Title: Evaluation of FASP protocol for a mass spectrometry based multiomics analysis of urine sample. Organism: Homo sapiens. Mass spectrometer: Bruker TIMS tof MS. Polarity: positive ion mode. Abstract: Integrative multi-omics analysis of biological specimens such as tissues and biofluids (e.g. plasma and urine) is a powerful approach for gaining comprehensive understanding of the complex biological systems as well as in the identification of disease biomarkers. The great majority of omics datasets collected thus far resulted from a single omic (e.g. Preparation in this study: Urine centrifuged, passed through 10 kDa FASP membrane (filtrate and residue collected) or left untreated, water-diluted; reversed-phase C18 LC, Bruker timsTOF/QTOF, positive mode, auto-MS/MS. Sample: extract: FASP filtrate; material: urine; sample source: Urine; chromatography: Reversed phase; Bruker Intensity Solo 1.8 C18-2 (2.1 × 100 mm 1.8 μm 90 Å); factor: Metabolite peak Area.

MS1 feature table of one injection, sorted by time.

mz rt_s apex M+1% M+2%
369.292 1105 9.4e3 25 -
325.267 1106 3.1e3 29 -
540.440 1106 2.5e3 37 -
480.357 1106 2.4e3 - -
408.303 1111 1.8e3 - -
391.219 1114 2.0e3 - -
424.391 1115 4.2e3 - -
367.331 1116 3.3e3 - -
444.405 1116 3.0e3 - -
369.346 1117 4.4e3 30 -
726.630 1119 2.2e3 - -
425.394 1119 1.8e3 - -
406.247 1120 7.3e3 37 -
546.394 1125 3.0e3 - -
539.291 1125 2.4e3 36 -
46.065 1126 3.7e3 - -
487.459 1126 2.7e3 - -
172.113 1127 5.3e3 12 -
393.201 1127 4.6e3 29 15
455.122 1127 4.5e3 22 65
60.044 1128 2.4e3 - -
422.298 1128 2.1e3 34 -
384.342 1129 2.9e3 32 -
719.533 1140 1.7e3 - -
628.186 1141 4.5e3 47 -
371.096 1141 3.0e3 30 30
649.115 1141 5.3e3 53 44
656.217 1142 4.5e3 55 39
609.444 1142 2.1e3 - -
630.185 1142 1.7e3 42 -
475.093 1151 1.7e3 28 -
719.530 1157 2.6e3 - -
468.414 1162 2.8e3 - -
449.354 1166 5.5e3 31 -
573.420 1166 7.2e3 47 -
719.530 1166 2.4e3 - -
719.531 1176 2.3e3 - -
719.531 1182 2.1e3 - -
230.245 1185 3.1e3 - -
284.291 1186 1.9e3 - -
483.027 1193 3.9e3 - -
856.195 1194 2.7e3 - -
855.194 1197 3.5e3 - -
429.234 1197 2.4e3 38 -
447.338 1198 2.9e3 - -
857.194 1198 2.4e3 62 -
391.279 1198 2.4e3 - -
725.132 1199 2.6e3 - -
702.203 1199 2.4e3 - -
356.278 1200 1.7e3 - -
730.235 1201 1.8e3 - -
723.133 1202 3.9e3 65 -
617.446 1204 3.2e3 - -
413.131 1204 2.6e3 - -
705.561 1205 4.5e3 - -
274.270 1208 4.9e3 - -
453.328 1209 3.5e3 - -
463.297 1215 6.9e3 - -
333.147 1215 1.8e3 - -
686.430 1216 4.9e3 - -
420.274 1216 4.3e3 - -
708.502 1216 1.7e3 - -
304.296 1218 3.0e3 - -
685.426 1219 9.6e3 - -
404.243 1221 2.0e3 - -
261.127 1223 6.6e3 - -
717.533 1224 4.3e3 - -
301.071 1225 2.7e3 - -
447.266 1226 3.4e3 - -
46.065 1228 1.8e3 - -
699.522 1229 2.9e3 50 -
331.220 1230 4.0e3 - -
333.147 1231 1.8e3 - -
464.300 1232 2.2e3 - -
719.545 1233 4.1e3 - -
718.536 1233 2.4e3 - -
491.291 1235 2.0e3 - -
245.096 1237 3.1e3 - -
507.322 1238 3.3e3 - -
289.122 1240 3.0e3 - -
403.240 1240 6.2e3 - -
305.153 1240 3.5e3 - -
720.549 1244 2.2e3 - -
376.249 1245 5.7e3 - -
466.386 1245 5.2e3 - -
250.174 1245 2.0e3 - -
721.563 1247 3.1e3 44 -
517.364 1247 1.8e3 - -
321.311 1249 1.7e3 30 -
441.292 1251 5.6e3 - -
549.420 1253 2.3e3 43 -
727.553 1253 2.2e3 - -
442.295 1255 2.2e3 - -
733.564 1255 2.0e3 - -
743.549 1258 2.4e3 55 -
265.959 1259 2.8e3 - -
797.150 1263 2.3e3 - -
270.974 1263 1.8e3 - -
217.102 1264 4.0e3 - -
60.044 1264 1.8e3 - -
